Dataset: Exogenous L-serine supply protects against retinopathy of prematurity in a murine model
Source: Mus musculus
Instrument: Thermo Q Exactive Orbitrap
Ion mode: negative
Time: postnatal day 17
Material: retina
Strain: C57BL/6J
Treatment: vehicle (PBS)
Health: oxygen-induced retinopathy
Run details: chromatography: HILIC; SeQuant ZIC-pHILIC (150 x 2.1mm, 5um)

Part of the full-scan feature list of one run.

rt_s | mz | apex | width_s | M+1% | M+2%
643 | 182.9954 | 6.0e4 | 7 | - | -
643 | 94.9620 | 1.8e4 | 8 | - | -
643 | 280.0120 | 1.4e4 | 15 | - | -
644 | 261.0273 | 4.5e4 | 9 | - | -
644 | 324.0924 | 2.6e4 | 8 | - | -
647 | 131.0335 | 4.1e4 | 8 | - | -
647 | 174.0787 | 2.8e4 | 6 | - | -
647 | 371.0694 | 2.0e4 | 5 | - | -
647 | 84.5817 | 1.3e4 | 8 | - | -
648 | 196.8654 | 9.9e4 | 109 | - | -
648 | 300.0184 | 3.9e4 | 17 | - | -
648 | 120.0188 | 2.8e4 | 26 | - | -
648 | 198.8636 | 2.2e4 | 80 | - | -
648 | 229.9971 | 1.4e4 | 9 | - | -
649 | 317.0365 | 3.2e4 | 18 | 26 | -
649 | 366.0665 | 1.9e4 | 9 | - | -
649 | 318.0289 | 1.9e4 | 17 | - | -
649 | 300.0266 | 1.2e4 | 21 | - | -
651 | 167.9958 | 1.0e5 | 8 | - | -
651 | 259.9834 | 1.7e4 | 12 | - | -
651 | 375.0401 | 1.2e4 | 18 | - | -
652 | 79.9561 | 3.9e4 | 8 | - | -
652 | 404.0127 | 2.3e4 | 5 | - | -
652 | 197.9864 | 1.5e4 | 7 | - | -
652 | 214.9675 | 1.4e4 | 7 | - | -
653 | 107.9328 | 9.8e4 | 88 | - | -
653 | 425.0366 | 2.5e4 | 7 | - | -
653 | 152.9790 | 2.1e4 | 20 | - | -
653 | 217.8345 | 2.0e4 | 83 | - | -
653 | 399.0937 | 1.6e4 | 8 | - | -
653 | 397.0784 | 1.5e4 | 8 | - | -
653 | 427.0519 | 1.5e4 | 11 | - | -
655 | 71.0125 | 6.5e4 | 27 | - | -
655 | 383.0455 | 4.0e4 | 14 | 17 | -
655 | 75.0075 | 3.3e4 | 14 | - | -
655 | 146.9960 | 2.7e4 | 13 | - | -
655 | 94.9627 | 2.2e4 | 46 | - | -
655 | 130.9971 | 1.2e4 | 19 | - | -
656 | 136.0059 | 1.8e4 | 8 | - | -
656 | 164.0373 | 1.5e4 | 16 | - | -
656 | 228.9432 | 1.4e4 | 25 | - | -
657 | 401.0559 | 5.7e4 | 14 | 12 | -
657 | 419.0665 | 4.5e4 | 15 | - | -
657 | 241.0105 | 3.0e4 | 8 | - | -
657 | 83.0126 | 2.7e4 | 23 | - | -
657 | 306.0754 | 1.6e4 | 23 | - | -
659 | 108.0190 | 1.4e4 | 7 | - | -
662 | 199.9678 | 2.2e4 | 8 | - | -
662 | 344.1086 | 1.3e4 | 11 | - | -
662 | 161.0075 | 1.2e4 | 18 | - | -
663 | 256.9895 | 6.5e4 | 28 | - | -
663 | 94.9962 | 2.1e4 | 23 | - | -
663 | 562.0343 | 1.4e4 | 15 | - | -
664 | 99.0074 | 7.8e4 | 22 | - | -
664 | 118.9168 | 3.2e4 | 18 | - | -
664 | 481.0489 | 1.5e4 | 10 | - | -
664 | 684.0820 | 1.3e4 | 14 | - | -
666 | 173.0917 | 6.6e4 | 12 | 8 | -
666 | 103.0387 | 4.4e4 | 14 | - | -
666 | 133.0127 | 4.4e4 | 17 | - | -
666 | 147.0610 | 2.6e4 | 11 | - | -
666 | 265.1467 | 1.9e4 | 8 | - | -
667 | 195.9906 | 4.7e4 | 8 | - | -
667 | 152.0007 | 4.2e4 | 8 | - | -
667 | 141.0654 | 3.4e4 | 12 | - | -
667 | 182.9953 | 2.5e4 | 15 | - | -
668 | 91.0289 | 3.9e4 | 7 | - | -
668 | 121.0393 | 3.9e4 | 16 | - | -
668 | 163.0610 | 2.8e4 | 9 | - | -
668 | 146.9965 | 2.7e4 | 22 | - | -
668 | 92.0241 | 2.5e4 | 7 | - | -
668 | 94.9627 | 2.3e4 | 27 | - | -
668 | 122.0345 | 2.1e4 | 8 | - | -
668 | 172.0614 | 1.3e4 | 10 | - | -
670 | 196.9928 | 3.8e4 | 17 | - | -
670 | 147.0599 | 1.5e4 | 7 | - | -
670 | 267.0710 | 1.5e4 | 14 | - | -
670 | 174.9533 | 1.4e4 | 7 | - | -
671 | 90.9700 | 9.6e4 | 121 | - | -
671 | 117.9273 | 2.7e4 | 8 | - | -
671 | 259.0212 | 2.4e4 | 13 | - | -
671 | 195.9043 | 2.2e4 | 7 | - | -
671 | 173.9560 | 2.0e4 | 7 | - | -
671 | 232.9233 | 1.8e4 | 9 | - | -
671 | 188.9611 | 1.7e4 | 12 | - | -
671 | 199.0709 | 1.6e4 | 5 | - | -
672 | 205.9937 | 2.6e4 | 15 | - | -
672 | 168.9796 | 1.4e4 | 5 | - | -
672 | 177.0388 | 1.2e4 | 16 | - | -
674 | 110.9839 | 7.2e4 | 18 | - | -
674 | 163.0233 | 3.2e4 | 40 | - | -
675 | 254.0328 | 4.8e4 | 16 | - | -
677 | 300.0477 | 4.8e4 | 20 | - | -
679 | 78.4038 | 2.9e4 | 21 | - | -
679 | 88.4756 | 2.7e4 | 22 | - | -
679 | 88.8885 | 2.7e4 | 22 | - | -
680 | 79.9689 | 9.0e4 | 18 | - | -
680 | 78.3717 | 7.5e4 | 12 | - | -
680 | 250.0195 | 6.9e4 | 8 | - | -
680 | 100.6637 | 5.7e4 | 18 | - | -
680 | 234.9774 | 5.4e4 | 15 | - | -
680 | 245.9699 | 5.4e4 | 18 | - | -
680 | 115.5578 | 4.5e4 | 12 | - | -
680 | 78.3407 | 3.6e4 | 18 | - | -
680 | 69.8802 | 3.5e4 | 19 | - | -
680 | 252.0199 | 3.0e4 | 14 | - | -
680 | 78.4027 | 2.9e4 | 19 | - | -
680 | 80.5452 | 2.5e4 | 22 | - | -
680 | 171.0660 | 2.5e4 | 8 | - | -
680 | 115.6141 | 2.1e4 | 13 | - | -
680 | 86.6296 | 2.1e4 | 21 | - | -
680 | 85.0997 | 1.8e4 | 14 | - | -
680 | 197.9739 | 1.8e4 | 11 | - | -
682 | 123.9302 | 9.1e4 | 10 | - | -
682 | 271.0593 | 7.8e4 | 15 | - | -
682 | 999.1084 | 7.5e4 | 15 | - | -
682 | 79.9433 | 6.6e4 | 21 | - | -
682 | 124.0256 | 6.6e4 | 22 | - | -
682 | 125.9765 | 5.9e4 | 19 | - | -
682 | 69.9056 | 5.6e4 | 17 | - | -
682 | 221.8677 | 4.5e4 | 15 | - | -
682 | 124.1048 | 3.6e4 | 13 | - | -
682 | 69.9069 | 2.8e4 | 14 | - | -
682 | 121.7997 | 2.5e4 | 10 | - | -
682 | 286.9769 | 2.5e4 | 21 | - | -
682 | 92.2024 | 2.3e4 | 17 | - | -
682 | 70.3140 | 2.3e4 | 12 | - | -
682 | 86.4087 | 2.3e4 | 17 | - | -
682 | 79.1725 | 2.2e4 | 10 | - | -
682 | 89.1193 | 2.1e4 | 17 | - | -
682 | 78.3704 | 1.8e4 | 24 | - | -
683 | 250.0202 | 1.1e5 | 10 | - | -
683 | 147.0414 | 6.6e4 | 14 | - | -
683 | 123.6265 | 5.8e4 | 21 | - | -
683 | 124.3867 | 5.5e4 | 18 | - | -
683 | 123.6260 | 5.3e4 | 15 | - | -
683 | 574.3481 | 4.8e4 | 10 | - | -
683 | 279.6221 | 3.7e4 | 18 | - | -
683 | 629.1475 | 3.6e4 | 19 | - | -
683 | 521.0322 | 3.4e4 | 19 | - | -
683 | 90.9981 | 2.6e4 | 18 | - | -
683 | 67.6386 | 2.5e4 | 22 | - | -
683 | 88.4729 | 2.4e4 | 21 | - | -
683 | 67.3342 | 2.4e4 | 15 | - | -
683 | 67.9452 | 2.3e4 | 13 | - | -
683 | 83.3992 | 2.3e4 | 9 | - | -
683 | 82.1580 | 2.3e4 | 18 | - | -
683 | 68.7213 | 1.9e4 | 10 | - | -
684 | 251.0248 | 9.2e4 | 18 | - | -
684 | 876.0898 | 7.7e4 | 14 | - | -
684 | 84.5832 | 6.3e4 | 15 | - | -
684 | 134.0210 | 4.3e4 | 9 | - | -
684 | 168.0263 | 3.7e4 | 16 | - | -
684 | 226.4953 | 3.1e4 | 15 | - | -
684 | 84.4189 | 3.1e4 | 17 | - | -
684 | 84.4561 | 2.6e4 | 11 | - | -
684 | 67.1823 | 2.6e4 | 18 | - | -
684 | 93.9294 | 2.5e4 | 12 | - | -
684 | 223.9312 | 2.3e4 | 26 | - | -
684 | 94.4316 | 1.9e4 | 13 | - | -
684 | 87.9745 | 1.9e4 | 19 | - | -
686 | 543.0399 | 1.0e5 | 14 | - | -
686 | 79.9429 | 9.1e4 | 19 | - | -
686 | 124.3856 | 8.5e4 | 22 | - | -
686 | 613.1384 | 8.3e4 | 12 | - | -
686 | 126.0272 | 7.6e4 | 18 | - | -
686 | 78.3724 | 5.2e4 | 22 | - | -
686 | 81.9602 | 4.7e4 | 15 | - | -
686 | 462.2345 | 4.3e4 | 19 | - | -
686 | 69.9063 | 3.8e4 | 19 | - | -
686 | 115.5587 | 3.6e4 | 12 | - | -
686 | 353.8997 | 3.6e4 | 13 | - | -
686 | 100.6646 | 3.2e4 | 22 | - | -
686 | 78.3413 | 3.2e4 | 19 | - | -
686 | 187.1861 | 2.8e4 | 14 | - | -
686 | 90.5228 | 2.2e4 | 14 | - | -
686 | 85.9690 | 2.0e4 | 22 | - | -
687 | 80.9638 | 1.1e5 | 19 | - | -
687 | 415.1014 | 8.1e4 | 8 | - | -
687 | 125.9756 | 7.6e4 | 19 | - | -
687 | 123.6276 | 7.5e4 | 22 | - | -
687 | 354.0254 | 6.5e4 | 15 | - | -
687 | 793.0692 | 5.4e4 | 12 | - | -
687 | 125.8985 | 5.0e4 | 14 | - | -
687 | 353.8946 | 4.7e4 | 19 | - | -
687 | 80.9554 | 4.7e4 | 19 | - | -
687 | 157.2873 | 4.6e4 | 14 | - | -
687 | 376.0308 | 4.0e4 | 14 | - | -
687 | 489.3833 | 4.0e4 | 8 | - | -
687 | 128.0058 | 3.8e4 | 15 | - | -
687 | 827.0587 | 3.4e4 | 6 | - | -
687 | 257.0438 | 3.0e4 | 12 | - | -
687 | 323.0723 | 2.8e4 | 7 | - | -
687 | 91.2368 | 2.6e4 | 22 | - | -
687 | 546.0499 | 2.5e4 | 11 | - | -
687 | 94.6843 | 2.4e4 | 21 | - | -
687 | 92.6905 | 2.3e4 | 20 | - | -
687 | 96.4819 | 2.2e4 | 10 | - | -
687 | 150.0216 | 2.1e4 | 11 | - | -
687 | 367.5856 | 2.0e4 | 8 | - | -
